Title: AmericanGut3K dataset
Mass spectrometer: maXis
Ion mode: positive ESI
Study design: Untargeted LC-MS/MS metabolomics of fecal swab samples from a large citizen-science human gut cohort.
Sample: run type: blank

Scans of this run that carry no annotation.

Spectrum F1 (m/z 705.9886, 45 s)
208.9348/8; 299.0024/8; 376.8986/9; 455.9978/8; 456.9802/9;
483.4999/7; 518.0130/7; 533.9483/6; 538.0203/6; 540.0106/8;
602.9411/8; 614.1278/7; 622.0304/6; 622.2102/6; 644.0146/100;
645.0350/18; 646.0907/9; 685.9658/6; 705.9865/18

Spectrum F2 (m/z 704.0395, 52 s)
125.0308/6; 136.9425/9; 276.9557/6; 355.1907/7; 381.9001/5;
382.8872/7; 417.8559/7; 435.9899/6; 444.8438/5; 452.8904/10;
458.7783/5; 506.8699/6; 511.9113/5; 546.9313/11; 548.7253/9;
559.0223/7; 594.7949/9; 602.0140/12; 619.9521/6; 622.0186/9;
623.3530/5; 638.9212/7; 643.0419/8; 643.9440/5; 644.0095/100;
644.8297/6; 645.0176/7; 646.0238/15; 649.4354/13; 657.7553/6;
661.1514/5; 666.1611/8; 685.0685/8; 686.9612/6

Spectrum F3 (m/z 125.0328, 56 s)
84.9604/100; 97.0300/6; 102.9701/22; 115.9720/7; 125.0295/6

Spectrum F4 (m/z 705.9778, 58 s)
86.0983/5; 86.9099/5; 246.9110/4; 341.2366/3; 354.8174/4;
354.8622/3; 364.7992/3; 515.3440/4; 517.9924/3; 572.1329/3;
576.7245/3; 592.7836/4; 601.9810/4; 621.9928/3; 622.0269/3;
631.0438/5; 632.3148/3; 644.0126/100; 644.4243/3; 645.0183/10;
646.7073/3; 648.6639/3; 657.9883/3; 661.7326/3; 705.9681/26

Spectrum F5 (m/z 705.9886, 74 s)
80.9495/6; 132.9904/7; 202.0208/8; 212.9187/4; 214.1033/7;
229.9212/5; 265.9423/4; 287.9459/8; 373.7334/4; 525.4078/7;
528.8022/8; 534.3551/6; 539.1365/4; 539.6400/8; 570.9570/5;
582.0271/5; 602.0261/13; 633.6674/4; 644.0104/100; 644.9979/25;
645.5598/5; 646.0179/5; 654.6302/5; 690.7903/4

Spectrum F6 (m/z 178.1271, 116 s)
83.0849/21; 84.9595/23; 91.0552/24; 112.9898/23; 119.0505/100;
132.0049/25; 149.0141/59; 150.0105/24; 168.9102/24

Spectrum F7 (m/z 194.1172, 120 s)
135.0448/16; 152.9745/5; 160.1135/7; 170.9742/20; 175.0195/7;
175.1034/7; 194.1190/100

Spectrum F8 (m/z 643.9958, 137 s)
134.9199/51; 221.7681/63; 248.9163/71; 328.9795/63; 411.3255/56;
433.4322/80; 436.8876/61; 459.8380/49; 499.7188/61; 501.1292/44;
508.8901/73; 518.0012/44; 537.8826/54; 543.9269/44; 586.4050/61;
602.0250/100; 622.0284/51; 639.9544/39; 641.4926/66

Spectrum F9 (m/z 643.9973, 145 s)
254.9255/69; 302.9962/76; 317.9377/93; 320.8092/59; 342.7964/62;
364.8173/86; 371.9760/86; 376.9277/69; 444.0618/55; 446.3922/69;
462.9582/72; 477.7906/66; 478.7881/79; 540.7177/72; 547.2628/100;
559.1671/72; 576.9290/79; 581.8002/76; 640.9960/76

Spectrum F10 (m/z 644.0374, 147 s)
228.9727/36; 270.9748/48; 272.9706/62; 304.8985/56; 327.1224/44;
332.8626/34; 412.9651/42; 417.9474/44; 419.7103/48; 459.9734/40;
471.0304/74; 502.0882/54; 517.8481/56; 546.0044/38; 547.8825/32;
581.7783/54; 583.5796/60; 602.0059/74; 623.9821/44; 639.9186/38;
641.0059/100; 641.4902/66; 641.9955/40

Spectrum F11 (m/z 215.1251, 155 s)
97.0652/9; 133.9307/7; 146.0587/8; 151.1523/7; 157.0229/10;
159.9714/6; 174.9807/8; 198.9852/5; 200.1955/6; 215.1258/100

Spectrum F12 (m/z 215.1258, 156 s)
127.0869/9; 145.0000/6; 149.9460/11; 169.9941/5; 190.9256/7;
191.9602/6; 196.1052/9; 203.9455/9; 215.1242/100

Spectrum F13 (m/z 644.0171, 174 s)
79.0114/11; 201.1401/10; 228.0289/11; 237.0777/11; 257.0080/7;
287.0550/6; 306.8233/7; 317.1071/8; 321.9443/6; 336.8528/8;
379.8232/8; 388.9047/8; 394.9415/14; 423.7867/6; 438.8501/5;
442.2765/5; 454.1237/9; 460.0369/5; 473.1822/7; 520.7587/9;
540.9372/8; 549.0479/8; 553.9443/7; 567.1349/12; 572.5446/7;
582.0336/7; 587.3990/9; 600.9108/10; 603.1475/9; 608.4321/7;
622.0272/6; 639.9899/10; 640.9983/16; 641.5198/12; 644.0132/100

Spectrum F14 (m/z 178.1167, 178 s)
91.0565/98; 116.9990/45; 119.0340/40; 119.0530/71; 128.9896/50;
154.9416/100; 159.0602/67; 167.0242/52

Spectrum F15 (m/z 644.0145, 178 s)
159.0722/6; 168.9802/5; 198.9804/6; 238.1265/7; 254.9123/5;
257.8068/6; 274.9877/6; 277.9366/5; 320.9117/5; 327.9914/5;
376.8877/4; 385.0288/4; 393.9652/5; 404.9252/5; 408.9973/5;
414.8683/6; 422.1580/6; 424.7892/5; 441.7598/6; 462.1569/5;
470.7897/5; 484.9199/4; 490.9730/7; 499.9869/5; 519.9534/4;
530.6253/6; 540.8962/4; 556.4287/8; 572.9694/7; 583.1700/6;
584.0603/6; 584.7757/5; 606.1489/5; 619.8750/4; 641.0011/25;
644.0077/100

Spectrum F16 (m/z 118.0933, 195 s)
76.9344/100; 112.9738/44; 115.9534/63

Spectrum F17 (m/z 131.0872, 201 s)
78.9978/5; 85.9443/4; 86.0967/9; 87.0308/3; 91.0528/5;
97.0096/5; 97.9893/4; 98.0073/6; 113.9614/4; 115.0525/8;
116.0632/5; 118.9847/5; 131.0862/100

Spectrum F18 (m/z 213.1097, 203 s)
101.0216/9; 119.0900/11; 149.9416/13; 168.9455/8; 195.1192/5;
195.1433/7; 196.1296/10; 197.1169/8; 209.9675/9; 210.9452/5;
213.1076/100

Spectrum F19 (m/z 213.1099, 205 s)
84.9593/8; 89.0206/5; 118.0513/5; 125.9863/5; 150.9643/5;
161.9787/7; 166.0772/5; 177.9362/10; 195.1353/8; 196.1413/5;
213.1091/100

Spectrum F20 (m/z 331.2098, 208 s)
101.0008/6; 120.9436/6; 132.9866/5; 137.0065/5; 179.1842/6;
187.0148/7; 199.0732/9; 205.0361/5; 219.0419/5; 231.0352/8;
269.0514/9; 273.9481/6; 275.1589/11; 288.0549/9; 314.1629/6;
329.1923/10; 331.2097/100

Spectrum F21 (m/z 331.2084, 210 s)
101.0033/2; 107.0895/1; 113.0975/2; 113.9561/2; 145.0381/2;
149.1392/3; 155.0250/2; 185.0578/1; 192.9768/1; 194.9129/1;
204.0228/2; 207.1247/2; 222.9454/1; 244.9277/1; 266.9813/1;
271.1035/1; 278.9450/2; 304.2317/2; 318.3112/1; 322.2854/2;
329.1950/11; 329.2394/2; 331.2100/100

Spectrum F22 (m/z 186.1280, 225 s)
75.0267/9; 81.0714/7; 90.9508/12; 97.9904/6; 99.0601/8;
108.9603/9; 117.0001/10; 117.9791/7; 118.9404/6; 127.0957/31;
143.9661/5; 145.1004/20; 145.9305/9; 145.9639/12; 153.1256/8;
159.0125/6; 160.0397/8; 163.1169/100; 181.1263/12; 186.1293/12

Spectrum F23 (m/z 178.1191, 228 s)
91.0456/7; 91.0546/10; 119.0480/16; 119.1366/9; 120.0198/8;
120.0543/7; 120.9651/7; 131.0005/4; 132.0987/5; 136.9335/6;
140.9933/7; 142.9982/12; 159.9630/7; 166.9230/6; 178.1229/100

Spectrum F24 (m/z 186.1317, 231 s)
75.0326/5; 79.0220/11; 86.0624/7; 127.0712/5; 127.0920/16;
143.0878/4; 144.0835/3; 144.9883/4; 145.1038/23; 146.9619/4;
154.0217/7; 163.1165/100; 164.1227/8; 181.1233/12; 186.1329/10

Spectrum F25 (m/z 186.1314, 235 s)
75.0270/6; 95.0126/5; 98.0798/8; 99.0596/3; 111.0813/5;
115.0589/5; 127.0941/18; 127.9739/3; 145.1040/10; 146.0027/3;
146.1100/5; 146.9634/3; 149.1335/6; 162.9628/7; 163.1171/100;
163.9455/4; 164.1260/6; 177.0187/9; 181.1264/30; 186.1338/21

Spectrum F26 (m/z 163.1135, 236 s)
119.0433/40; 121.9737/24; 128.9375/21; 137.0586/100; 141.0089/22;
142.9551/28; 149.0737/45; 152.9803/30; 160.0660/23; 163.1140/27

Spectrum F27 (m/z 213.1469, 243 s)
86.0692/9; 125.9872/6; 136.0053/8; 137.9614/8; 143.9948/5;
149.0640/8; 149.9449/6; 170.9147/7; 172.9573/12; 188.0597/11;
189.9770/9; 195.1207/12; 200.0776/7; 201.9293/8; 213.1438/100

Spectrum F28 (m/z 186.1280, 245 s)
75.0268/19; 77.0050/5; 84.9475/9; 89.0394/10; 93.0349/6;
97.0473/7; 99.0652/8; 101.0404/8; 107.0512/8; 117.0730/14;
117.9800/10; 122.9153/6; 127.0750/9; 127.0944/55; 134.0136/7;
140.9200/8; 143.0867/6; 143.9593/7; 144.0007/11; 145.1064/31;
160.9651/8; 162.0101/21; 163.1160/100; 163.9389/7; 164.1163/27;
181.1165/20; 182.1303/17; 186.1315/65

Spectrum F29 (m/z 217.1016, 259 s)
109.1016/71; 123.0322/61; 140.9504/98; 151.9387/100; 167.0802/68;
174.9532/61; 176.9724/68; 209.9490/56

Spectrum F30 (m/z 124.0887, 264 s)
96.0520/4; 99.9497/3; 119.0230/6; 124.0880/100

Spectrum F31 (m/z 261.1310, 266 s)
112.0765/6; 115.9498/7; 117.0547/6; 154.9398/11; 168.1469/8;
200.0354/6; 213.9745/6; 239.1058/8; 261.1287/100

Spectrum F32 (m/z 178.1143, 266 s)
91.0547/60; 97.9902/45; 98.9878/45; 119.0485/100; 135.9267/55;
136.0815/36; 149.0161/53; 159.0764/36; 162.1041/31; 172.9555/31

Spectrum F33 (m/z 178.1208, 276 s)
91.0532/6; 119.0173/7; 119.0481/10; 122.9691/12; 124.9904/6;
131.0486/7; 131.0674/8; 159.0116/16; 160.9662/9; 178.1237/100

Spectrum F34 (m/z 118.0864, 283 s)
117.0712/12; 117.9332/4; 118.0862/100; 118.1504/3

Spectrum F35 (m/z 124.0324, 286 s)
83.0578/69; 84.0439/66; 91.0543/66; 100.9543/100; 113.9641/53

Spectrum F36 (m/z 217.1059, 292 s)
128.9874/6; 131.0140/6; 173.0845/11; 177.0187/5; 193.9511/5;
211.0262/11; 213.0018/10; 217.1063/100

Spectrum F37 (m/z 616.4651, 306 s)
117.0926/68; 118.0989/25; 127.0024/26; 204.9706/51; 207.9495/29;
227.9240/92; 227.9641/27; 228.9098/41; 229.9202/31; 233.1726/51;
243.9480/33; 244.9243/45; 245.9389/43; 246.9179/47; 247.9355/80;
248.9181/26; 248.9851/47; 265.9473/63; 266.9183/27; 267.9408/73;
269.9361/47; 274.9313/33; 287.9518/31; 326.1200/26; 331.9580/55;
351.9523/44; 371.9667/35; 391.9519/26; 393.9701/43; 455.9764/42;
477.9899/36; 540.0067/100; 558.0200/60; 599.4476/27; 614.3561/27;
616.4562/89

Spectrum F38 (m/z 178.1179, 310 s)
119.0483/100; 131.0025/13; 161.9877/34

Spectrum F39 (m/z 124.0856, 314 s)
83.0612/8; 85.0431/6; 124.0877/100

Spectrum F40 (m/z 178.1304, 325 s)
91.0566/72; 96.9820/56; 97.9905/23; 114.9484/25; 119.0478/100;
162.0450/42
